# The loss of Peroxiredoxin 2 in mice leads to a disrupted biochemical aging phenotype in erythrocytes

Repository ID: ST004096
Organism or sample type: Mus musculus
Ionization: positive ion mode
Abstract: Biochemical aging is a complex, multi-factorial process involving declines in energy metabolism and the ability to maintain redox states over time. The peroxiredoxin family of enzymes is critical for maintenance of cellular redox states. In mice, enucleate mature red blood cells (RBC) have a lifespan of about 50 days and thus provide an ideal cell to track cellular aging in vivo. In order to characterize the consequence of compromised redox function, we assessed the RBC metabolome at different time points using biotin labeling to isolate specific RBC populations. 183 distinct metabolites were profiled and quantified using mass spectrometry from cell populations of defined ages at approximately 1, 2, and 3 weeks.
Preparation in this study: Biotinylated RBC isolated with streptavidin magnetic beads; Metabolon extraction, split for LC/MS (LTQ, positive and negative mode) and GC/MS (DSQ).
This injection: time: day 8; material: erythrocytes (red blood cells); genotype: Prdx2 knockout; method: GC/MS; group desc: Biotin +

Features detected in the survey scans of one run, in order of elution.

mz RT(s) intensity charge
279.7 977 6.9e4 -
249.1 978 1.1e5 -
190.3 978 8.0e4 -
149.1 978 6.3e4 -
57.2 978 5.9e4 -
220.9 978 1.2e5 -
279.1 978 7.5e4 -
132.1 978 6.5e4 -
89.1 978 6.3e4 -
329.0 978 6.0e4 -
105.1 979 8.5e4 -
222.1 979 5.9e4 -
430.2 979 9.2e4 -
252.9 979 8.9e4 -
431.1 979 7.0e4 -
78.1 979 6.6e4 -
269.1 979 6.6e4 -
130.9 979 6.1e4 -
315.4 980 7.2e4 -
197.2 980 6.4e4 -
326.1 980 7.5e4 -
77.1 980 6.9e4 -
146.0 980 6.4e4 -
204.4 980 9.5e4 -
134.1 980 7.4e4 -
203.2 980 7.0e4 -
327.0 981 1.6e5 -
95.8 981 1.3e5 -
253.2 981 6.0e4 -
357.2 981 7.3e4 1
72.4 982 1.8e5 -
269.1 982 6.6e4 -
129.3 983 1.1e5 -
326.1 983 7.8e4 -
57.2 983 7.1e4 -
87.2 983 6.2e4 -
339.9 983 8.1e4 -
155.1 983 6.7e4 -
95.2 983 6.1e4 -
103.1 983 6.1e4 -
129.1 984 1.6e5 -
280.4 984 1.5e5 -
308.7 984 9.5e4 -
69.1 984 6.9e4 -
310.4 984 2.1e5 -
132.3 984 9.0e4 -
67.1 984 7.4e4 -
55.1 984 7.2e4 -
131.1 984 6.0e4 -
265.1 984 1.8e5 -
77.1 984 6.2e4 -
56.2 984 5.9e4 -
204.6 984 9.2e4 -
342.4 984 6.8e4 -
146.5 985 2.0e5 -
177.1 985 1.2e5 -
249.0 985 9.6e4 -
134.1 985 7.2e4 -
205.4 985 1.4e5 -
309.2 985 6.5e4 -
251.0 985 8.4e4 -
284.2 985 6.7e4 -
430.2 986 1.1e5 -
239.1 986 5.9e4 -
279.5 986 6.0e4 -
197.2 986 6.5e4 -
194.1 986 7.4e4 -
219.1 986 6.1e4 -
355.1 987 1.9e5 -
339.2 987 7.3e4 -
119.1 987 1.3e5 -
415.1 987 9.9e4 -
163.1 987 8.1e4 -
59.1 987 9.2e4 -
401.3 987 7.3e4 -
268.1 987 7.2e4 -
190.2 988 6.6e4 -
206.1 988 2.4e5 -
249.2 988 7.8e4 -
222.1 988 7.0e4 -
295.1 988 8.6e4 -
266.3 989 9.3e4 -
219.1 989 6.2e4 -
283.5 989 6.1e4 -
251.3 989 6.8e4 -
280.0 989 8.5e4 -
210.1 989 7.1e4 -
204.6 989 8.0e4 -
328.0 989 6.6e4 -
203.2 990 6.4e4 -
119.0 990 9.7e4 -
97.2 990 7.7e4 -
428.7 990 7.3e4 -
417.2 990 6.7e4 -
430.1 991 9.9e4 -
253.1 991 7.3e4 -
251.1 991 7.6e4 -
356.2 991 7.5e4 -
415.4 991 7.0e4 -
401.0 991 6.3e4 -
146.0 992 8.9e4 -
326.1 992 8.3e4 -
177.3 992 6.6e4 -
265.1 992 1.4e5 -
197.2 992 9.5e4 1
97.0 993 7.3e4 -
266.0 993 6.1e4 -
145.1 993 6.1e4 -
135.1 993 1.0e5 -
210.1 993 8.2e4 -
279.4 993 6.0e4 -
192.1 993 1.2e5 -
103.9 993 6.4e4 -
205.8 994 1.7e5 -
340.1 994 8.4e4 -
220.3 994 7.4e4 -
195.2 994 6.8e4 -
148.2 994 1.5e5 -
95.2 994 6.7e4 -
280.2 994 1.2e5 -
219.2 994 8.5e4 -
284.1 994 8.0e4 -
339.2 994 7.9e4 -
204.7 994 1.0e5 -
249.0 994 7.7e4 -
264.8 994 7.1e4 -
146.4 995 1.4e5 -
325.3 995 8.9e4 -
178.8 995 7.2e4 -
269.4 995 6.8e4 -
205.3 995 1.6e5 -
269.0 995 6.0e4 -
130.9 995 7.2e4 -
415.1 995 6.0e4 -
69.1 996 7.9e4 -
146.1 996 9.2e4 -
219.1 996 5.9e4 -
149.1 996 9.7e4 -
133.0 997 2.4e5 -
205.0 997 1.0e5 -
251.0 997 7.8e4 -
95.4 997 1.0e5 -
416.1 997 6.9e4 -
429.5 997 6.0e4 -
253.1 997 9.3e4 -
177.2 997 9.2e4 -
135.3 997 7.8e4 -
132.1 997 5.9e4 -
194.2 998 8.8e4 -
249.0 998 1.1e5 -
55.1 998 9.7e4 -
210.1 998 7.4e4 -
400.9 998 6.7e4 1
146.6 998 1.7e5 -
72.3 998 1.6e5 -
415.2 998 9.7e4 -
197.1 998 6.2e4 -
325.0 998 2.3e5 -
190.3 998 1.2e5 -
279.9 998 9.0e4 -
355.4 999 8.6e4 -
328.1 999 6.0e4 -
356.2 999 1.0e5 -
204.5 999 1.5e5 -
77.0 999 6.3e4 -
221.1 1000 1.9e5 1
163.2 1000 7.2e4 -
191.7 1000 6.7e4 -
339.6 1000 9.0e4 -
96.9 1001 7.4e4 -
190.5 1001 1.1e5 -
132.1 1001 7.8e4 -
179.1 1001 6.1e4 -
95.8 1001 1.2e5 -
340.5 1002 1.8e5 -
192.4 1002 1.3e5 -
75.2 1002 9.6e4 -
328.1 1002 6.8e4 -
327.0 1002 1.6e5 -
195.1 1002 7.8e4 -
59.1 1002 6.8e4 -
429.8 1002 6.6e4 -
401.1 1003 6.5e4 1
254.0 1003 6.2e4 -
162.6 1003 7.3e4 -
146.3 1003 6.8e4 -
324.1 1003 6.4e4 -
132.6 1004 1.2e5 -
148.8 1004 7.3e4 -
91.2 1004 9.2e4 -
343.4 1004 6.9e4 -
357.2 1004 6.9e4 -
197.3 1004 8.8e4 -
264.9 1005 7.8e4 -
117.1 1005 7.1e4 -
149.3 1005 8.0e4 1
95.6 1005 6.8e4 -
149.1 1005 1.0e5 -
210.1 1005 8.0e4 1
134.0 1005 6.2e4 -
